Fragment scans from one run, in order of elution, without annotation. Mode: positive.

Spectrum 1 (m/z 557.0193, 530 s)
82.9444 (9), 87.0459 (9), 89.0568 (8), 117.0862 (12), 123.1118 (8), 132.9924 (9), 133.0818 (8), 147.1108 (11), 158.9614 (9), 181.0156 (9), 184.8922 (8), 218.9475 (9), 222.9104 (13), 240.9148 (15), 261.1413 (10), 283.1057 (11), 301.2016 (8), 303.7710 (8), 331.2055 (11), 347.1618 (12), 348.1734 (9), 387.7128 (8), 388.2180 (9), 403.2408 (9), 417.7401 (10), 419.2431 (8), 429.2713 (10), 432.7559 (8), 447.2931 (11), 491.3150 (8), 537.3530 (9), 537.6742 (17), 541.4205 (8), 557.0154 (100)

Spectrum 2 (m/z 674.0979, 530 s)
89.0568 (5), 108.0810 (9), 117.0884 (18), 128.9497 (6), 133.0851 (6), 140.0908 (5), 188.0958 (5), 315.1783 (7), 332.2015 (5), 343.2197 (7), 353.6987 (5), 468.2729 (5), 469.2856 (5), 570.8594 (5), 614.7351 (7), 615.0706 (13), 619.4166 (5), 621.4128 (6), 625.3864 (9), 626.4349 (6), 627.3707 (5), 658.8875 (5), 670.4520 (21), 670.5477 (7), 670.9511 (55), 671.4537 (29), 671.9549 (8), 672.0620 (5), 672.4550 (7), 674.0979 (100)

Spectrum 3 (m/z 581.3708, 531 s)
117.0876 (8), 175.1270 (11), 233.1668 (7), 255.1526 (6), 301.1342 (11), 358.2085 (5), 369.2066 (9), 389.2439 (9), 391.2193 (6), 407.2180 (9), 425.1487 (6), 425.2582 (9), 429.2740 (6), 433.2786 (5), 447.2825 (8), 483.3022 (6), 484.2915 (5), 512.3267 (5), 557.3619 (5), 562.3525 (5), 569.8447 (6), 570.3336 (7), 579.3447 (20), 579.6878 (12), 581.3725 (100)

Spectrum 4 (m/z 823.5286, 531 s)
115.0762 (2), 135.1184 (2), 137.0990 (2), 151.0786 (2), 175.1335 (3), 186.2082 (2), 208.1288 (2), 218.1057 (2), 233.1719 (3), 239.1471 (2), 244.1611 (3), 271.1066 (3), 291.2102 (4), 300.8209 (2), 371.2336 (3), 397.3242 (2), 435.2381 (3), 439.2619 (2), 447.2789 (2), 485.2675 (2), 521.2818 (2), 579.3199 (3), 660.4375 (2), 666.4214 (2), 677.4387 (2), 703.0768 (2), 764.3038 (2), 767.4827 (2), 790.4758 (2), 791.4825 (2), 794.5240 (2), 795.0305 (2), 817.2646 (2), 820.5037 (2), 821.5270 (3), 823.5287 (100)

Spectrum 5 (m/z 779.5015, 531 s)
99.0775 (1), 103.0345 (1), 108.0827 (3), 133.0810 (2), 157.1155 (1), 175.1302 (3), 186.1258 (1), 233.1732 (1), 327.2281 (2), 357.1806 (2), 375.2027 (2), 382.7941 (1), 389.2433 (3), 390.1137 (1), 397.2173 (1), 433.2303 (2), 548.8436 (1), 549.3161 (1), 607.3690 (1), 679.4477 (2), 717.7910 (1), 718.4569 (1), 722.4587 (1), 723.4391 (1), 725.4435 (1), 750.4991 (2), 750.9954 (2), 751.5047 (1), 765.4914 (1), 776.4749 (2), 777.1299 (2), 777.4667 (1), 779.5013 (100)

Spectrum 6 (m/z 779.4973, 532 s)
108.0844 (1), 115.0724 (1), 117.0888 (2), 133.0838 (1), 175.1305 (1), 244.1708 (1), 317.1487 (1), 345.1887 (1), 375.1937 (1), 389.2458 (2), 421.0779 (1), 448.2787 (1), 505.3275 (1), 518.1126 (1), 549.3130 (1), 607.3460 (1), 719.9888 (1), 720.4636 (1), 723.4349 (2), 724.4263 (1), 737.4786 (1), 742.9893 (1), 750.4824 (3), 750.9916 (1), 753.4699 (1), 764.1022 (1), 776.7167 (1), 779.4977 (100)

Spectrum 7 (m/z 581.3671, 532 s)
83.0467 (6), 97.0626 (5), 103.0383 (8), 131.0676 (5), 133.0883 (5), 206.9851 (5), 233.1690 (6), 240.8459 (7), 241.1299 (5), 317.1295 (5), 322.8977 (5), 325.0876 (6), 330.8878 (5), 338.1922 (5), 367.2249 (5), 367.7013 (5), 380.7452 (6), 389.2409 (10), 404.7388 (6), 419.2117 (5), 443.2979 (5), 447.2790 (6), 480.1855 (6), 489.3042 (6), 524.3304 (6), 534.8018 (5), 557.0165 (6), 579.3358 (20), 581.3690 (100)

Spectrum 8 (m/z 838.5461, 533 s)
108.0839 (2), 115.0716 (2), 151.0828 (3), 175.1302 (4), 180.1027 (2), 186.1229 (2), 187.1196 (2), 206.1365 (2), 215.1436 (2), 216.9201 (2), 233.1746 (2), 234.1825 (2), 244.1615 (3), 244.1863 (2), 327.2217 (2), 331.2192 (3), 341.2517 (2), 373.1035 (2), 377.2029 (3), 435.2466 (3), 438.2763 (2), 493.2857 (2), 554.8619 (2), 564.3843 (3), 583.3877 (2), 609.3625 (2), 665.4296 (3), 737.4617 (2), 767.4556 (2), 823.5923 (2), 830.9913 (2), 834.5112 (2), 835.0210 (2), 835.5257 (2), 836.0148 (3), 838.5455 (100)

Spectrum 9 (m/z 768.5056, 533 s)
103.0364 (46), 115.0725 (32), 117.0882 (46), 133.0818 (25), 157.1191 (40), 161.0774 (28), 175.1299 (78), 188.1026 (25), 197.1098 (29), 206.1365 (25), 219.1175 (29), 226.9431 (32), 226.9700 (27), 233.1669 (37), 259.1116 (27), 362.9101 (29), 375.1905 (62), 389.2447 (38), 415.2229 (36), 433.2338 (32), 447.2819 (27), 491.2714 (61), 505.3207 (28), 549.3232 (25), 607.3538 (27), 665.3852 (38), 699.4615 (46), 699.9797 (26), 713.4055 (25), 723.1122 (36), 723.4402 (49), 724.4479 (40), 765.4955 (51), 766.0058 (60), 766.4861 (34), 766.8149 (100)

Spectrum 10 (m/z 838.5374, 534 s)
87.0404 (2), 101.0902 (4), 117.0880 (5), 151.0807 (2), 157.0974 (2), 166.0851 (3), 169.1219 (2), 175.1265 (3), 177.1074 (2), 184.8837 (3), 186.1183 (4), 208.1344 (2), 226.9539 (3), 377.2019 (3), 380.2307 (3), 389.2362 (3), 421.7838 (2), 447.2817 (2), 505.3128 (5), 505.3200 (3), 551.3294 (3), 554.3615 (2), 609.3560 (2), 623.3889 (3), 630.4085 (3), 667.3992 (3), 709.4005 (2), 738.1347 (2), 752.8057 (3), 757.5256 (2), 773.1497 (2), 783.4916 (4), 795.1547 (2), 826.2849 (2), 834.5455 (2), 838.5372 (100)

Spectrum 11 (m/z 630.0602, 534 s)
103.0383 (6), 117.0866 (8), 177.1055 (8), 222.9022 (7), 302.1487 (6), 305.1487 (7), 331.0909 (6), 331.1664 (8), 331.1989 (6), 338.1925 (6), 345.1644 (7), 351.2169 (10), 375.2186 (8), 389.1960 (8), 389.2401 (6), 405.2250 (6), 424.7531 (6), 435.2689 (8), 447.2366 (6), 468.2803 (6), 516.8412 (6), 534.8075 (8), 592.3435 (7), 593.3710 (6), 609.3510 (7), 623.3691 (9), 627.6414 (15), 627.7090 (9), 630.0602 (100)

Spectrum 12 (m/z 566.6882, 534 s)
87.0441 (11), 103.0350 (28), 122.0659 (12), 133.0801 (12), 144.0734 (16), 155.0630 (12), 158.9619 (33), 158.9841 (16), 162.0441 (13), 163.9705 (11), 180.1036 (12), 182.8808 (12), 226.9426 (15), 261.1535 (14), 262.9169 (13), 283.2517 (14), 284.2939 (15), 285.1182 (12), 336.1812 (14), 359.8605 (12), 373.2252 (11), 373.2321 (13), 374.2142 (16), 387.2209 (15), 389.2398 (26), 390.8464 (17), 447.2797 (17), 447.7665 (11), 526.3482 (12), 564.6234 (14), 566.6839 (100)

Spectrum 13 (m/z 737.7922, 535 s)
89.0569 (11), 99.0797 (5), 101.0762 (5), 102.0679 (7), 115.0702 (7), 116.0710 (4), 144.0742 (6), 157.1147 (7), 166.0856 (5), 175.1300 (8), 211.1075 (6), 233.1682 (6), 235.1489 (4), 250.1469 (5), 347.1863 (5), 364.1990 (5), 377.1958 (7), 389.2392 (6), 404.2550 (5), 455.2473 (5), 484.2624 (8), 678.0818 (5), 691.0525 (5), 699.4601 (10), 699.9517 (16), 700.4597 (11), 700.4965 (7), 700.9511 (9), 713.4190 (4), 721.1823 (6), 735.4702 (36), 735.9718 (28), 737.7888 (100)

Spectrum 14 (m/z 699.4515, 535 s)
117.0849 (2), 157.1186 (1), 175.1282 (1), 233.1647 (1), 331.1962 (1), 332.2007 (1), 371.2268 (1), 387.2213 (1), 389.2357 (1), 403.2315 (1), 447.2767 (1), 487.3061 (1), 493.2787 (1), 505.3173 (1), 563.3547 (1), 590.2332 (1), 622.3902 (1), 644.0751 (1), 654.7592 (1), 658.3911 (1), 663.1588 (1), 672.9623 (1), 674.7703 (1), 679.4410 (1), 696.4460 (1), 699.4519 (100)

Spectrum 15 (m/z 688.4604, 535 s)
115.0701 (20), 117.0865 (65), 157.1163 (23), 172.1098 (11), 175.1260 (24), 186.1158 (17), 233.1662 (47), 255.1523 (14), 292.2027 (10), 313.1872 (24), 331.1968 (39), 374.1957 (9), 387.2174 (11), 388.2247 (13), 389.2389 (53), 390.2424 (30), 447.2727 (100), 448.2792 (22), 467.2720 (9), 476.2557 (12), 487.3056 (12), 505.3174 (73), 506.3215 (32), 561.3374 (15), 563.3587 (48), 565.3638 (10), 603.3724 (13), 621.3983 (55), 622.4031 (21), 634.8005 (10), 644.7056 (10), 677.4147 (16), 679.4417 (26), 680.4424 (10), 684.7388 (12)

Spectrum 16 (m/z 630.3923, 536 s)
99.0751 (4), 115.0699 (5), 117.0875 (6), 175.1268 (4), 177.1015 (4), 188.0958 (5), 301.2025 (5), 331.0981 (5), 377.2123 (4), 393.1956 (7), 419.2476 (4), 447.2769 (4), 465.2459 (5), 487.2966 (6), 495.2652 (5), 505.3138 (4), 509.2719 (4), 537.3162 (4), 563.3756 (3), 582.3214 (4), 592.3442 (5), 596.3487 (4), 612.3791 (3), 615.3727 (4), 623.3740 (5), 627.7001 (4), 628.0305 (5), 628.3674 (8), 628.6890 (4), 628.8821 (5), 630.3893 (100)

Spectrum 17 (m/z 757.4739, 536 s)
88.0481 (2), 108.0802 (3), 115.0706 (2), 117.0494 (2), 146.0865 (1), 157.1137 (1), 175.1254 (4), 186.1189 (2), 188.1015 (2), 273.1608 (1), 331.1602 (1), 367.2081 (2), 371.2280 (2), 374.2201 (1), 382.7169 (1), 389.2029 (1), 390.2408 (2), 447.2339 (1), 447.2758 (1), 491.2804 (1), 506.3131 (1), 563.3265 (2), 581.4951 (1), 584.3077 (1), 662.4218 (2), 697.7769 (2), 719.4590 (2), 721.9853 (1), 728.4723 (3), 728.9775 (4), 729.9753 (2), 737.4496 (2), 738.1132 (1), 755.4358 (3), 757.4733 (100)

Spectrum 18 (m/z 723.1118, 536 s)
117.0856 (5), 124.0766 (3), 131.0634 (4), 133.0761 (5), 158.0922 (3), 197.1083 (4), 239.1302 (5), 269.1540 (3), 330.6838 (3), 377.1960 (3), 393.1997 (3), 401.2371 (3), 421.2215 (4), 503.2885 (4), 553.3115 (5), 564.8286 (4), 596.3342 (4), 626.3392 (4), 663.4313 (4), 663.6093 (3), 668.0775 (3), 702.4175 (3), 709.1642 (3), 715.8662 (3), 717.1354 (4), 718.4485 (3), 719.3684 (3), 719.4218 (3), 720.0914 (4), 720.4573 (5), 720.7359 (4), 721.0805 (4), 721.3296 (4), 721.4658 (32), 721.5945 (4), 723.1107 (100)

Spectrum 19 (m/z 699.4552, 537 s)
99.0778 (1), 115.0719 (1), 117.0856 (3), 144.0698 (1), 151.0755 (1), 157.1138 (1), 166.0893 (1), 175.1268 (1), 177.1066 (1), 186.1174 (1), 233.1661 (1), 313.1857 (1), 345.2001 (1), 359.1925 (1), 371.2231 (1), 373.2230 (1), 389.2375 (2), 390.2483 (1), 411.7395 (1), 425.2408 (1), 433.2391 (1), 447.2786 (3), 477.2840 (1), 505.3193 (2), 520.8052 (1), 551.3198 (1), 555.3267 (1), 556.3445 (1), 563.3545 (2), 603.3769 (1), 677.4343 (1), 697.3915 (1), 699.4549 (100)

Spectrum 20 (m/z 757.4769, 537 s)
79.0592 (2), 115.0737 (2), 117.0882 (3), 157.1172 (2), 175.1302 (2), 186.1148 (2), 198.0860 (1), 255.1456 (2), 263.1697 (2), 313.1923 (1), 361.2089 (2), 371.2245 (1), 389.2045 (2), 389.2414 (2), 425.1875 (2), 447.2472 (1), 447.2679 (2), 505.3046 (2), 505.3286 (2), 535.3280 (1), 563.3325 (2), 563.3724 (1), 621.3598 (2), 641.9157 (2), 651.3980 (2), 661.4174 (2), 679.4481 (1), 680.3995 (1), 709.4492 (2), 728.4713 (5), 728.9775 (3), 729.4838 (5), 729.9798 (2), 753.4535 (2), 755.4351 (2), 757.4771 (100)

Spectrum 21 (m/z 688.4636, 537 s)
108.0841 (25), 115.0710 (26), 117.0861 (64), 147.0957 (15), 175.1272 (26), 197.1079 (19), 233.1690 (41), 313.1884 (48), 319.1630 (23), 329.1743 (17), 331.1660 (20), 331.1977 (48), 367.1947 (17), 371.2275 (27), 389.2356 (77), 390.2383 (25), 396.7203 (18), 403.2586 (16), 418.2271 (17), 432.7452 (19), 447.2828 (100), 503.2991 (23), 505.3165 (88), 512.3065 (15), 545.3414 (18), 548.3326 (22), 555.8154 (17), 563.3583 (60), 564.3600 (40), 577.3372 (16), 620.3793 (15), 621.3959 (59), 622.3983 (21), 644.7205 (17), 645.4058 (18), 679.4367 (22)

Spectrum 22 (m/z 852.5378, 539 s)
117.0878 (3), 133.0830 (1), 137.1027 (2), 157.0967 (2), 157.1170 (3), 173.1115 (1), 175.1237 (2), 186.1153 (2), 191.0925 (1), 233.1378 (1), 233.1699 (3), 273.1814 (2), 347.1566 (2), 353.1691 (1), 389.2390 (2), 405.2027 (2), 447.2805 (4), 463.2389 (2), 477.2606 (1), 505.3172 (2), 579.3172 (2), 605.3877 (3), 621.4052 (2), 637.3693 (2), 737.4581 (2), 753.4326 (2), 754.4617 (2), 822.9991 (1), 823.5310 (1), 824.0269 (2), 852.5350 (100)

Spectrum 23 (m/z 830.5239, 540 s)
108.0832 (2), 117.0885 (3), 172.0840 (2), 175.1276 (3), 186.1222 (2), 197.1075 (1), 255.1548 (1), 271.1426 (1), 273.1976 (1), 313.1850 (1), 361.1662 (1), 361.2075 (1), 389.2422 (1), 390.2505 (2), 419.2146 (2), 429.2646 (1), 447.2777 (2), 447.3639 (1), 448.2789 (1), 477.2539 (1), 485.2878 (1), 505.3139 (2), 535.2955 (1), 535.3391 (1), 563.3582 (2), 621.3777 (1), 651.3704 (1), 767.4462 (2), 786.8284 (2), 795.5422 (2), 801.5696 (1), 802.5104 (1), 820.7770 (1), 822.9645 (1), 826.5057 (2), 830.5244 (100)

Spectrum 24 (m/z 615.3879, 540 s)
87.0430 (4), 157.0976 (5), 255.1478 (4), 329.2339 (30), 330.2362 (7), 331.1827 (5), 343.2040 (4), 349.1758 (6), 366.2113 (4), 393.1970 (4), 402.7244 (4), 407.2021 (4), 417.7568 (3), 419.2471 (4), 421.2339 (4), 445.2577 (3), 447.2769 (5), 451.2767 (4), 505.3143 (8), 505.8145 (3), 523.2825 (4), 564.3519 (4), 568.3158 (5), 569.3205 (3), 577.8358 (3), 581.3891 (4), 596.7026 (4), 612.8963 (3), 613.2437 (4), 613.4273 (5), 615.3859 (100)

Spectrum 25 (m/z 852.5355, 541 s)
99.0770 (3), 103.0392 (2), 103.0708 (3), 108.0795 (2), 115.0751 (3), 117.0853 (3), 118.0886 (3), 157.0974 (2), 157.1182 (3), 158.0984 (2), 175.1288 (2), 186.1193 (3), 191.0820 (2), 215.1770 (2), 255.1463 (2), 273.1778 (2), 347.1559 (2), 389.1985 (2), 405.2441 (2), 447.2826 (2), 464.2507 (2), 505.3195 (3), 521.2689 (3), 549.3399 (2), 561.3517 (2), 563.3785 (2), 579.3184 (3), 695.3975 (2), 720.4690 (2), 786.8206 (2), 808.8596 (2), 817.0361 (2), 823.5331 (2), 829.8337 (2), 850.5791 (2), 852.5354 (100)

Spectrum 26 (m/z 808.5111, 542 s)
89.0495 (1), 99.0759 (2), 103.0346 (3), 108.0799 (1), 117.0884 (3), 119.0800 (1), 157.1171 (1), 175.1277 (2), 233.1740 (2), 317.1433 (1), 331.1977 (1), 371.2291 (2), 389.2434 (1), 433.2281 (2), 445.2702 (1), 446.2543 (1), 447.2742 (1), 491.2709 (2), 505.3088 (2), 547.2961 (2), 549.3133 (1), 563.3542 (1), 621.3979 (1), 665.3896 (2), 679.4324 (1), 740.4496 (1), 779.5071 (3), 780.0262 (1), 780.1873 (1), 781.4758 (1), 786.1480 (1), 786.4773 (2), 805.4939 (2), 806.3008 (1), 806.4902 (1), 808.5103 (100)

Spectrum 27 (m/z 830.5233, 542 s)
103.0384 (1), 115.0703 (2), 117.0898 (2), 166.1227 (2), 172.0938 (2), 175.1315 (2), 186.1201 (2), 215.1429 (2), 233.1683 (3), 273.1659 (2), 361.1740 (1), 371.2318 (3), 389.2446 (3), 419.2049 (2), 419.2431 (1), 467.7867 (2), 477.2519 (2), 505.3189 (3), 545.3445 (2), 547.3566 (1), 564.3629 (2), 621.3969 (2), 637.3857 (1), 737.4720 (2), 768.4459 (2), 786.1658 (2), 786.8156 (2), 801.5234 (2), 802.0499 (2), 804.5059 (1), 830.5237 (100)

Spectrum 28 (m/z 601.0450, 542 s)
117.0861 (11), 133.0816 (6), 161.1196 (8), 175.1266 (9), 177.1072 (9), 197.1031 (6), 203.1121 (6), 273.1560 (7), 335.1839 (5), 363.1782 (5), 367.2108 (6), 390.2443 (7), 396.2273 (6), 404.2193 (6), 447.2722 (6), 448.2878 (5), 454.2589 (6), 480.2819 (7), 483.2932 (8), 503.3077 (7), 505.3214 (9), 524.3110 (5), 541.8406 (9), 565.5413 (5), 595.7495 (5), 598.0190 (7), 598.5833 (6), 599.4067 (5), 601.0422 (100)

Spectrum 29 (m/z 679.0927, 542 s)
101.0944 (3), 117.0837 (4), 133.0831 (7), 144.0813 (3), 157.1161 (4), 175.1244 (3), 311.2356 (3), 349.1689 (3), 389.2360 (6), 393.1925 (3), 396.2339 (3), 397.7710 (3), 447.2638 (3), 463.2695 (3), 468.2856 (3), 509.2799 (4), 519.9065 (3), 542.3312 (3), 571.8275 (3), 619.7410 (3), 641.3655 (4), 651.4233 (3), 668.8270 (3), 676.0759 (3), 676.4163 (3), 676.6639 (3), 676.7426 (4), 677.0512 (4), 679.0917 (100)

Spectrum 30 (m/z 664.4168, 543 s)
115.0696 (4), 157.1210 (4), 261.1266 (3), 329.1839 (3), 347.1994 (4), 363.1917 (4), 366.2100 (3), 389.2399 (5), 391.2101 (4), 393.1994 (3), 419.2509 (4), 447.2486 (3), 447.2827 (3), 463.2752 (4), 469.2583 (4), 484.2984 (3), 505.3168 (3), 508.3000 (3), 523.2963 (3), 563.3492 (3), 585.3404 (3), 595.8625 (3), 609.3879 (3), 622.3965 (4), 661.7150 (5), 662.0748 (3), 664.4156 (100)

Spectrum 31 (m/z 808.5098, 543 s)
108.0788 (1), 115.0694 (1), 117.0871 (2), 157.1073 (1), 175.1285 (2), 186.1158 (2), 205.0999 (1), 215.1366 (1), 219.1225 (2), 233.1699 (2), 255.1498 (1), 313.1856 (2), 389.2401 (1), 437.2041 (1), 447.2788 (1), 505.3203 (2), 549.3033 (1), 563.3522 (2), 621.4126 (1), 663.3719 (1), 665.3819 (1), 752.4626 (1), 758.8016 (1), 779.5143 (1), 780.0101 (1), 780.4998 (2), 806.5065 (1), 808.5101 (100)

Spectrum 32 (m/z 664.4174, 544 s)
81.0723 (3), 115.0695 (3), 124.0751 (4), 186.1158 (4), 205.1369 (3), 233.1680 (3), 347.1912 (4), 349.1720 (3), 353.1940 (3), 366.2190 (5), 374.2163 (4), 389.2474 (4), 410.7120 (3), 421.2166 (4), 447.2781 (6), 448.2904 (3), 491.3062 (4), 495.2558 (3), 501.2827 (3), 509.2777 (3), 563.3596 (3), 607.3591 (3), 609.3879 (3), 609.7274 (6), 610.0636 (3), 621.3959 (3), 661.1304 (3), 662.3476 (3), 664.4141 (100)

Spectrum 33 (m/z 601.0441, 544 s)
81.0293 (8), 85.1204 (7), 87.0404 (11), 100.0197 (8), 103.0363 (11), 115.0704 (14), 175.1254 (7), 288.1441 (8), 328.1916 (8), 329.2340 (8), 337.1918 (7), 350.1748 (7), 365.2015 (9), 367.1987 (9), 373.0348 (8), 381.1996 (7), 387.2237 (7), 395.2252 (7), 409.2469 (8), 424.7411 (8), 447.2881 (14), 454.2706 (7), 482.7809 (8), 496.3015 (13), 505.3138 (7), 505.3443 (7), 526.3184 (8), 557.1804 (6), 576.0414 (6), 593.3265 (7), 595.2602 (11), 595.3586 (7), 598.1349 (6), 601.0414 (100)

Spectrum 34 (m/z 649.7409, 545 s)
115.0707 (6), 117.0918 (6), 133.0801 (6), 144.0725 (6), 175.1247 (5), 191.1169 (6), 210.0241 (4), 273.1649 (5), 313.1935 (5), 389.1986 (4), 391.2180 (10), 393.2052 (5), 407.1759 (6), 418.7244 (4), 432.2499 (5), 449.2592 (5), 475.2874 (4), 534.2882 (5), 563.3323 (6), 563.3595 (4), 592.8458 (6), 595.3486 (5), 629.7038 (6), 646.7059 (6), 647.0504 (12), 647.2846 (5), 647.4009 (5), 647.7117 (5), 649.7377 (100)

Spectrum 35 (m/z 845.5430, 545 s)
87.0396 (2), 101.0560 (1), 108.0829 (1), 117.0894 (1), 175.1282 (2), 179.1095 (2), 186.1181 (3), 195.1252 (1), 223.1364 (1), 233.1673 (2), 331.1966 (1), 389.2410 (1), 391.2172 (2), 447.2807 (3), 487.2991 (2), 505.3143 (2), 507.2959 (3), 563.3610 (2), 564.3627 (1), 580.3613 (1), 621.4028 (1), 637.3726 (1), 681.4148 (1), 793.4949 (1), 798.4733 (1), 839.0627 (1), 841.8923 (2), 842.2316 (2), 842.5623 (3), 842.8705 (2), 843.5012 (1), 845.5440 (100)

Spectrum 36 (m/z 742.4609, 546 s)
151.0810 (3), 175.1262 (4), 215.1411 (2), 233.1688 (3), 333.1754 (2), 361.2101 (3), 364.2021 (3), 374.2171 (2), 375.2199 (2), 435.2602 (2), 448.2757 (4), 469.2828 (3), 481.2537 (2), 505.8003 (3), 527.3085 (2), 608.3749 (2), 611.3458 (2), 625.3620 (3), 644.3646 (2), 683.1003 (3), 687.7680 (3), 688.4431 (3), 713.4045 (2), 723.4579 (3), 727.4268 (2), 739.4378 (2), 742.4591 (100)

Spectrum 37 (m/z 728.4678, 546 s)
115.0740 (1), 117.0869 (2), 131.0675 (1), 133.0823 (1), 151.0763 (1), 175.1263 (1), 215.1338 (1), 233.1633 (1), 313.1821 (1), 349.1597 (1), 371.2282 (1), 389.2364 (1), 403.2076 (1), 429.2670 (1), 435.2406 (1), 447.2771 (2), 503.2983 (1), 505.3118 (1), 563.3538 (1), 585.8393 (1), 621.4033 (1), 622.3952 (1), 679.4349 (1), 704.9485 (1), 720.4752 (1), 728.4678 (100)

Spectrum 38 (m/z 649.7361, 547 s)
87.0426 (2), 115.0726 (3), 117.0873 (7), 157.1149 (3), 175.1296 (3), 176.1278 (2), 177.1018 (3), 189.0600 (3), 197.1102 (3), 313.1801 (3), 331.1925 (3), 342.2082 (3), 349.1722 (3), 353.1809 (3), 382.7112 (3), 389.2398 (5), 393.1930 (4), 415.2526 (2), 433.2500 (3), 447.2695 (3), 469.7763 (3), 476.2827 (2), 477.2782 (3), 482.1781 (3), 491.2995 (2), 495.2630 (4), 505.3109 (3), 647.0435 (4), 647.3849 (3), 647.7116 (3), 649.7340 (100)

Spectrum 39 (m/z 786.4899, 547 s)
117.0483 (1), 117.0846 (2), 175.1271 (1), 233.1655 (2), 331.1630 (1), 331.1914 (2), 371.2251 (1), 389.2024 (2), 389.2345 (2), 447.2414 (1), 454.7303 (1), 505.3084 (1), 506.2767 (1), 563.3286 (2), 563.3978 (1), 622.3597 (2), 622.4110 (1), 651.3945 (2), 682.8404 (1), 702.1592 (1), 727.4635 (2), 728.1398 (1), 741.6756 (1), 742.1185 (2), 742.4509 (3), 742.7880 (2), 743.1356 (2), 743.7961 (1), 757.4838 (5), 758.0020 (3), 758.1428 (2), 758.4907 (2), 783.5976 (1), 783.8425 (1), 786.4895 (100)

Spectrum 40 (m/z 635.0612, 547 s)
90.9742 (4), 117.0865 (7), 175.1273 (4), 177.1033 (4), 226.9430 (4), 233.1667 (4), 331.1770 (4), 332.1772 (4), 389.2237 (6), 391.2092 (4), 393.1967 (4), 395.2413 (5), 409.2350 (4), 421.2292 (4), 447.2726 (6), 461.2692 (4), 476.7823 (4), 505.3125 (5), 509.2738 (4), 512.7930 (4), 569.8408 (4), 623.3632 (4), 632.0324 (8), 632.1342 (7), 632.3736 (14), 632.6340 (5), 633.0543 (5), 633.3920 (8), 635.0605 (100)

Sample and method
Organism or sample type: Mus musculus
Mass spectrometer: maXis
Material: feces
Treatment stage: Pre-treatment
Treatment: 3SL in drinking water
Method: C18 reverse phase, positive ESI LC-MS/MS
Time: d2 before treamtent
Accession: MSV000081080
